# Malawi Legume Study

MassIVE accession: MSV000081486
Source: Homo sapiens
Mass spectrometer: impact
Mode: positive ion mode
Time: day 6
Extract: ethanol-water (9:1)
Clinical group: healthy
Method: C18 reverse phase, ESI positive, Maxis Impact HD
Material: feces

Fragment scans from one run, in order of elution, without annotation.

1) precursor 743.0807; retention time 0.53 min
vs above 60% of base peak: m/z 644.0090
m 5-25%: m/z 122.0584, 308.0322, 398.0713, 474.9094, 483.9199, 632.6710, 632.8844, 642.5911, 645.0079, 693.2431, 740.8873
w below 5%: m/z 125.0298, 136.9923, 177.0159, 290.9350, 314.6772, 334.9964, 335.1611, 347.0977, 361.0135, 389.8314, 459.7880, 472.9242, 539.9680, 540.0149, 580.8606, 581.0706, 599.4985, 605.0015, 622.0319, 632.5746, 644.0745, 644.9254, 646.0813, 652.9259

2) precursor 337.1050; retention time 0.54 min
vs above 60% of base peak: m/z 337.1044
m 5-25%: m/z 156.0802, 162.0592, 176.1198, 197.0155, 240.9788, 245.8764, 266.1299, 287.1046, 317.1547
w below 5%: m/z 133.0842, 152.8981, 190.9432, 217.1326, 254.1597, 278.0065

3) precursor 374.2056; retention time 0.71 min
vs above 60% of base peak: m/z 243.1090
s 25-60%: m/z 340.1590, 357.1729, 374.2015
m 5-25%: m/z 85.0279, 112.9976, 125.0654, 132.0759, 136.0344, 146.0426, 149.0608, 164.9966, 169.0599, 179.0618, 184.0682, 197.1344, 208.0559, 209.0648, 215.1167, 225.0959, 226.0446, 226.0862, 228.1278, 235.1083, 237.0031, 238.9986, 244.1163, 248.0640, 298.1396, 324.1202, 348.0008, 348.9914, 351.1693, 352.1775, 356.2016, 359.3877

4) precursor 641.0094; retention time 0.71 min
vs above 60% of base peak: m/z 641.0057
s 25-60%: m/z 197.0561, 210.9638, 242.0596, 246.9288, 260.0591, 310.9509, 331.1718, 345.0686, 376.9273, 381.0873, 391.4717, 451.4901, 465.0579, 482.5858, 495.9029, 564.0447, 580.9592, 602.0196
m 5-25%: m/z 207.0654, 305.9634, 355.9393, 369.1407, 373.9622, 376.9792, 379.0457, 385.1522, 432.4749, 455.1168, 484.9550, 495.2042, 511.9470, 579.9956, 599.2610, 603.0046

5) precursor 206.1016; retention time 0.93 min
vs above 60% of base peak: m/z 188.0715
s 25-60%: m/z 146.0605
m 5-25%: m/z 118.0634, 132.0789, 143.0722, 144.0807, 147.0723, 159.0914, 164.0441, 165.0024, 189.0718, 195.0440
w below 5%: m/z 117.0733, 125.9885, 130.0614, 147.0444, 160.9892, 164.9294, 165.1115, 170.0569, 199.0516, 202.9790

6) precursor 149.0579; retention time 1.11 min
vs above 60% of base peak: m/z 149.0591
m 5-25%: m/z 105.0343, 128.0213, 130.0080
w below 5%: m/z 130.0884, 131.0032

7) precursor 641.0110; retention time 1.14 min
vs above 60% of base peak: m/z 345.0641, 535.2028, 601.9874, 602.0233
s 25-60%: m/z 168.9904, 187.1071, 211.9686, 212.9132, 244.9333, 247.9336, 289.1349, 290.9999, 307.1865, 309.9539, 326.8644, 349.8480, 355.9503, 357.1986, 363.9395, 386.2246, 402.8931, 437.9970, 439.0009, 455.4812, 455.9917, 468.8557, 498.2597, 501.9995, 538.0181, 556.9403, 559.0638, 604.0231, 625.8029

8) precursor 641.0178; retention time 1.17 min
vs above 60% of base peak: m/z 602.0318, 641.0223
s 25-60%: m/z 307.2111, 366.0509, 475.8010, 581.6832
m 5-25%: m/z 175.0409, 258.9819, 274.9330, 347.1310, 347.1575, 384.8112, 391.9785, 393.1404, 395.3968, 434.9695, 437.9848, 438.8961, 473.2380, 481.9348, 485.5317, 487.1238, 490.8161, 493.1017, 496.3694, 519.9460, 523.8520, 544.8792, 545.8909, 590.0376, 603.2574, 615.0007, 620.9590, 634.2072

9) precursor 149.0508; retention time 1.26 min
vs above 60% of base peak: m/z 105.0334
m 5-25%: m/z 93.0665, 97.8851, 99.0005, 105.0091, 106.0227, 121.0250, 122.0153, 128.9899, 130.0056, 130.0767, 133.0486

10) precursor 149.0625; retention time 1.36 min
vs above 60% of base peak: m/z 149.0602
s 25-60%: m/z 105.0348
m 5-25%: m/z 77.0368, 78.9970, 111.0112, 116.0202, 120.0294, 130.0038, 131.0176
w below 5%: m/z 106.0065

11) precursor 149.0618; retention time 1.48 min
vs above 60% of base peak: m/z 149.0590
s 25-60%: m/z 105.0316
m 5-25%: m/z 88.9519, 105.0136, 120.0840, 121.0371, 122.0194
w below 5%: m/z 95.0488

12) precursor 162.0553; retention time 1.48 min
vs above 60% of base peak: m/z 162.0528
m 5-25%: m/z 95.0497, 105.0321, 107.0868, 116.0520, 120.9786, 134.0596, 139.9482, 140.0294, 142.9622, 144.0462

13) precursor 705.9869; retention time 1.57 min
vs above 60% of base peak: m/z 644.0101
m 5-25%: m/z 84.9119, 179.0024, 182.0005, 252.1834, 265.9491, 286.0012, 307.0214, 310.9905, 335.1812, 339.9973, 348.7285, 382.1358, 386.0061, 396.4252, 423.2487, 455.9890, 471.9462, 484.1226, 493.8843, 501.1664, 502.9149, 543.6188, 560.7634, 582.0173, 583.0591, 602.0095, 612.2359, 622.0349, 631.7062, 636.8339, 641.0060, 643.9409, 645.0238, 645.0400, 705.9806

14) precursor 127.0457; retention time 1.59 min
vs above 60% of base peak: m/z 84.9584
s 25-60%: m/z 102.9684, 109.0278
m 5-25%: m/z 84.0360, 86.9553, 98.0593, 102.9400, 114.0430, 120.9812, 121.8569

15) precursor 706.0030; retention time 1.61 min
vs above 60% of base peak: m/z 644.0123
m 5-25%: m/z 84.9087, 214.9973, 328.9731, 363.9935, 425.8965, 426.8860, 445.7235, 475.0511, 500.9309, 508.9388, 588.8564, 595.9713, 602.0262, 602.5068, 602.9482, 605.4023, 607.0494, 643.9227, 645.0162, 645.7960, 678.9747, 685.9575, 686.0526, 698.7698
w below 5%: m/z 608.2459, 643.8851

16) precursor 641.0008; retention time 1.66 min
vs above 60% of base peak: m/z 602.0181, 641.0027
s 25-60%: m/z 149.0641, 284.9558, 311.9400, 321.1134, 322.1947, 355.2127, 408.8590, 430.1218, 512.8776, 518.0117, 538.8859, 622.0128
m 5-25%: m/z 138.0534, 167.9615, 200.1066, 231.9072, 267.9366, 321.1650, 322.3855, 328.0811, 333.3903, 333.9350, 349.0081, 354.3901, 359.2272, 431.1398, 441.1401, 444.9749, 459.9840, 519.9997, 521.9413, 559.8785, 604.9218, 637.9548

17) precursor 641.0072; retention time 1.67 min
vs above 60% of base peak: m/z 602.0154, 641.0110
m 5-25%: m/z 114.9163, 136.9887, 149.0579, 167.9997, 244.9912, 247.9284, 281.0638, 286.9388, 325.2639, 333.9756, 340.3672, 352.9400, 366.1280, 390.9182, 412.9503, 416.0436, 418.9277, 429.1938, 443.2766, 454.3914, 474.5698, 484.7504, 499.9900, 548.0237, 572.9972, 577.9622, 592.3893, 599.9051, 602.6665, 605.5109, 617.9886, 622.0185, 635.6635, 639.3457

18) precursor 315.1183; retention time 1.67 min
vs above 60% of base peak: m/z 149.0607
m 5-25%: m/z 105.0328, 150.0653, 277.1850
w below 5%: m/z 149.0970, 227.0615, 263.0773, 272.8229, 277.2054, 295.1852

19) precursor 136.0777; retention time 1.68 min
vs above 60% of base peak: m/z 136.0752
m 5-25%: m/z 98.9826, 105.0329, 105.0668, 116.9270
w below 5%: m/z 77.0387

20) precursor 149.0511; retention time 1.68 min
vs above 60% of base peak: m/z 105.0349
m 5-25%: m/z 77.0389, 99.0038, 104.0090, 122.0216, 125.0181

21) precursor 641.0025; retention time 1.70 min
vs above 60% of base peak: m/z 641.0026
s 25-60%: m/z 602.0258
m 5-25%: m/z 162.9978, 247.9959, 265.1604, 276.8672, 302.9183, 309.9452, 313.0121, 327.9893, 331.9048, 335.0460, 356.9782, 376.8743, 389.0266, 393.9738, 397.1989, 422.9394, 425.1154, 435.9785, 453.1199, 455.9933, 458.8059, 473.1814, 513.4600, 514.8961, 526.2151, 534.5059, 535.8602, 544.0030, 562.0272, 587.5433, 600.0178, 616.0601, 622.0399, 639.3332

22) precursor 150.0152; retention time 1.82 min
vs above 60% of base peak: m/z 105.0337, 150.0140
s 25-60%: m/z 95.0523, 122.0168
m 5-25%: m/z 99.0023, 106.0313, 128.0167, 139.9997

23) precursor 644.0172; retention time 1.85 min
vs above 60% of base peak: m/z 644.0121
m 5-25%: m/z 602.0219, 641.0093
w below 5%: m/z 188.1211, 195.0364, 235.0524, 266.9823, 291.1167, 308.1457, 334.9920, 336.9409, 337.1071, 359.9978, 365.1371, 376.1990, 391.9702, 401.9755, 411.1067, 412.8290, 426.9536, 427.4498, 436.9671, 438.5280, 442.9926, 455.9822, 497.1967, 509.1021, 514.1177, 528.9647, 540.0076, 582.0196, 583.0064, 622.0381, 637.9383, 641.5079, 641.9564

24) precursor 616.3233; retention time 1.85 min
vs above 60% of base peak: m/z 243.9418, 245.9388, 246.9201, 247.9316, 267.9405, 274.9322, 331.9507, 393.9740, 540.0059
s 25-60%: m/z 204.9743, 225.9302, 248.9159, 269.9380, 285.9527, 287.9480, 289.9462, 311.9412, 349.9658, 351.9577, 373.9635, 391.9779, 413.9760, 415.9697, 455.9896, 475.9833, 477.9927, 558.0123
m 5-25%: m/z 125.9925, 227.9287, 241.9477, 244.9253, 265.9492, 291.9365, 307.9611, 309.9539, 336.9463

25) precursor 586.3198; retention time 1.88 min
vs above 60% of base peak: m/z 400.2232, 586.3199
s 25-60%: m/z 187.1102
m 5-25%: m/z 144.0901, 157.1346, 167.0840, 168.0831, 169.0997, 181.0255, 185.1238, 188.1153, 197.0929, 199.1024, 206.9697, 208.9494, 221.9336, 263.1311, 268.0652, 269.1309, 272.0940, 283.8850, 284.1244, 310.9394, 336.8953, 347.0367, 370.1419, 382.2133, 405.9772, 406.8331, 410.9053, 506.4847, 537.7141, 558.0082, 561.1320, 569.3022, 584.2534

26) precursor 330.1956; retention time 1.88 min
vs above 60% of base peak: m/z 149.0589
m 5-25%: m/z 86.0983, 105.0337, 147.0480, 150.9671, 157.0825, 163.0700, 181.1236, 183.1513, 211.1392, 219.0245, 221.1034, 240.1004, 247.0614, 257.1478, 266.1671, 269.2106, 274.1568, 299.1469
w below 5%: m/z 244.8799, 312.1904

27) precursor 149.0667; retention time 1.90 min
vs above 60% of base peak: m/z 105.0333, 132.0035
s 25-60%: m/z 104.0108
m 5-25%: m/z 106.0338, 106.9950, 131.9274, 136.0396

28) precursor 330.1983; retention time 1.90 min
vs above 60% of base peak: m/z 149.0605
s 25-60%: m/z 156.0787, 183.1500, 274.1579
m 5-25%: m/z 86.0997, 91.0319, 105.0331, 110.0730, 119.0491, 136.0865, 138.0650, 149.0156, 176.0901, 177.1080, 184.1609, 211.1045, 211.1490, 214.0012, 215.1431, 223.1297, 237.8813, 251.9689, 274.1246, 276.1702, 287.0817, 309.9477, 312.1893, 330.1994
w below 5%: m/z 122.0695, 126.0580, 178.1327, 189.0058, 198.2399, 225.1248, 255.1477, 303.1004

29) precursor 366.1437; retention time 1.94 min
vs above 60% of base peak: m/z 105.0723, 136.0761, 159.0013, 243.0977, 328.9630, 337.1917, 339.2311, 342.1731, 348.1458, 356.1315
s 25-60%: m/z 104.0467, 114.0371, 117.0892, 127.9919, 180.0490, 255.1190, 284.0219, 318.8786, 325.0971, 364.1706

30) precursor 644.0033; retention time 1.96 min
vs above 60% of base peak: m/z 644.0120
m 5-25%: m/z 602.0175, 622.0291, 640.9989, 641.5264
w below 5%: m/z 156.0802, 255.9777, 275.9837, 304.8415, 310.0004, 330.2028, 335.2550, 341.9491, 352.9702, 371.9649, 449.3897, 487.6908, 499.1338, 517.9114, 517.9932, 518.9940, 520.0084, 523.1257, 525.2034, 536.5400, 543.6115, 550.4641, 556.2523, 560.1667, 569.0638, 574.9273, 582.0294, 594.7139, 602.3119, 602.8840, 637.9789

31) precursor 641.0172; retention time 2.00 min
vs above 60% of base peak: m/z 393.9683, 479.5679, 602.0200, 622.0230
s 25-60%: m/z 187.1416, 203.9851, 212.8914, 215.0275, 232.9046, 236.9495, 295.1523, 296.9396, 299.8129, 332.9432, 338.1257, 356.0794, 366.7675, 375.0465, 401.8128, 405.0381, 407.1357, 450.2245, 462.9214, 493.1589, 500.9214, 501.9998, 516.9009, 518.3919, 527.1350, 538.0065, 582.0259, 603.1304, 603.2822, 617.9802, 637.9187

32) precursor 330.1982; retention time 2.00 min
vs above 60% of base peak: m/z 86.0953, 149.0594, 156.0762, 211.1443, 274.1576, 330.1987
s 25-60%: m/z 98.0605, 110.0717, 183.1482, 255.1434
m 5-25%: m/z 111.0677, 116.0722, 126.0598, 127.0595, 151.1274, 169.1305, 184.1521, 195.1148, 202.8166, 209.1348, 212.1516, 219.0165, 220.1086, 222.1136, 223.1002, 225.1308, 248.2590, 266.1833, 278.1820, 292.1659, 294.1808, 299.2156, 305.9180, 312.1905, 314.1661, 321.6595

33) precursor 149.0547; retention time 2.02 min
vs above 60% of base peak: m/z 105.0314
s 25-60%: m/z 114.0893, 123.0401, 130.0506
m 5-25%: m/z 120.0036, 130.0088, 130.9673, 137.0064, 140.0328, 141.0758

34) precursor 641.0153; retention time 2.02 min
vs above 60% of base peak: m/z 602.0182
s 25-60%: m/z 149.0605, 186.9823, 211.1515, 228.9442, 232.9229, 364.9919, 376.3387, 397.1470, 409.2586, 412.0154, 431.8626, 449.2579, 519.9932, 546.9064
m 5-25%: m/z 183.0017, 202.0162, 205.1387, 237.9953, 246.9208, 270.0876, 272.2367, 322.0358, 336.0832, 350.9085, 353.9677, 372.9752, 390.9638, 411.9825, 431.9822, 455.9783, 485.9970, 499.1192, 562.0016, 596.8988, 600.5186

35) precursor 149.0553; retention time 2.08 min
vs above 60% of base peak: m/z 105.0307, 122.0193
s 25-60%: m/z 79.0529, 99.0049, 130.0883, 138.0324

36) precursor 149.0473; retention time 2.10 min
vs above 60% of base peak: m/z 122.0163
s 25-60%: m/z 98.0182, 104.0586, 105.0312, 106.0394, 130.0852, 132.1012

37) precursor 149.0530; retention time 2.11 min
vs above 60% of base peak: m/z 105.0312
s 25-60%: m/z 126.0317, 136.0262, 137.1620, 140.9488
m 5-25%: m/z 104.0130, 106.0320, 131.9769

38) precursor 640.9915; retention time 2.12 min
vs above 60% of base peak: m/z 541.9902, 567.7907, 601.9991
s 25-60%: m/z 120.9881, 139.0218, 163.0052, 167.0476, 186.0802, 209.1184, 212.9151, 218.9462, 221.1045, 223.1477, 243.0040, 257.9708, 274.8902, 282.0789, 313.9277, 323.0905, 332.0159, 367.9933, 373.9607, 411.0633, 429.9958, 447.9084, 455.0754, 457.9840, 465.9542, 479.9704, 487.4758, 488.9492, 508.3944, 518.0070, 602.0344, 604.0691, 624.6207

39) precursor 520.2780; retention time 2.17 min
vs above 60% of base peak: m/z 279.1340
m 5-25%: m/z 86.0939, 101.0700, 118.9215, 129.0633, 146.0603, 167.0917, 177.0331, 180.9943, 215.1552, 223.1125, 225.1179, 231.1015, 241.0085, 242.1523, 243.1538, 249.0959, 250.9000, 257.1232, 263.1343, 264.1416, 280.1441, 347.9930, 363.0111, 368.0029, 385.0416, 404.2234, 458.4916, 502.2020
w below 5%: m/z 165.0726, 197.1265, 289.9996, 373.9250, 390.1658, 393.0608, 503.2229

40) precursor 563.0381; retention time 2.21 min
vs above 60% of base peak: m/z 293.0124
m 5-25%: m/z 132.0845, 156.0134, 247.9334, 255.0663, 271.0365, 274.0034, 293.8263, 294.0113, 295.0134, 295.8761, 311.0168, 362.9995, 463.0094, 471.3669, 500.9783, 504.0511, 541.2558
w below 5%: m/z 149.0616, 195.9738, 197.9581, 210.9693, 225.1088, 234.9927, 251.1322, 261.0385, 267.0241, 297.1651, 298.1240, 399.0645, 415.2166, 422.0014, 426.1129, 513.0561, 544.1488, 561.2499
